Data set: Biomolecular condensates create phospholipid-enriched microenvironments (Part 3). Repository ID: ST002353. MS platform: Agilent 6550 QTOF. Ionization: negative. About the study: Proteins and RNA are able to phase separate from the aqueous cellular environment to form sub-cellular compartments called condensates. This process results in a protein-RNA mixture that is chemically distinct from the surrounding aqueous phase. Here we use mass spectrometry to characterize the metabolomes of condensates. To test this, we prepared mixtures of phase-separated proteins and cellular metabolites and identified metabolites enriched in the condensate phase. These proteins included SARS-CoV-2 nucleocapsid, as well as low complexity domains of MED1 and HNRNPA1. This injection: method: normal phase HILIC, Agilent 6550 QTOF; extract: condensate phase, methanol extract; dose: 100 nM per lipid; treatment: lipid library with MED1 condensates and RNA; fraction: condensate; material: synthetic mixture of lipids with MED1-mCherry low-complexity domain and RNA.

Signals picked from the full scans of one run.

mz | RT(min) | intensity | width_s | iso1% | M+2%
394.977 | 25.82 | 4.5e3 | 10 | - | -
288.034 | 25.82 | 3.9e3 | 10 | - | -
164.042 | 25.84 | 1.7e4 | 90 | - | -
214.050 | 25.84 | 5.1e3 | 13 | - | -
770.994 | 25.84 | 5.0e3 | 8 | - | -
388.815 | 25.84 | 3.3e3 | 5 | - | -
267.086 | 25.85 | 7.9e3 | 30 | - | -
166.062 | 25.85 | 7.6e3 | 23 | - | -
733.038 | 25.85 | 6.4e3 | 10 | - | -
397.186 | 25.85 | 6.4e3 | 16 | - | -
202.034 | 25.85 | 6.2e3 | 7 | - | -
438.980 | 25.85 | 6.1e3 | 15 | - | -
440.990 | 25.85 | 5.6e3 | 11 | - | -
719.024 | 25.85 | 4.2e3 | 6 | - | -
388.980 | 25.87 | 9.8e3 | 16 | - | -
211.098 | 25.87 | 8.8e3 | 42 | - | -
282.106 | 25.87 | 7.2e3 | 21 | - | -
437.980 | 25.87 | 5.3e3 | 7 | - | -
369.192 | 25.89 | 2.4e4 | 40 | 23 | -
181.087 | 25.89 | 2.0e4 | 171 | - | -
655.420 | 25.89 | 1.9e4 | 10 | 42 | -
281.156 | 25.89 | 1.6e4 | 19 | - | -
395.243 | 25.89 | 1.5e4 | 12 | - | -
277.144 | 25.89 | 1.5e4 | 18 | - | -
235.097 | 25.89 | 1.5e4 | 16 | - | -
297.170 | 25.89 | 1.4e4 | 98 | - | -
155.071 | 25.89 | 1.3e4 | 88 | - | -
209.081 | 25.89 | 1.2e4 | 45 | - | -
249.185 | 25.89 | 1.1e4 | 81 | - | -
168.030 | 25.89 | 1.1e4 | 24 | - | -
368.215 | 25.89 | 1.1e4 | 70 | - | -
235.133 | 25.89 | 1.1e4 | 36 | - | -
295.180 | 25.89 | 1.1e4 | 49 | - | -
145.098 | 25.89 | 9.9e3 | 5 | - | -
198.040 | 25.89 | 9.8e3 | 8 | - | -
347.131 | 25.89 | 9.2e3 | 9 | - | -
236.103 | 25.89 | 8.5e3 | 25 | - | -
327.180 | 25.89 | 8.2e3 | 26 | - | -
463.014 | 25.89 | 5.4e3 | 16 | - | -
486.956 | 25.89 | 5.0e3 | 9 | - | -
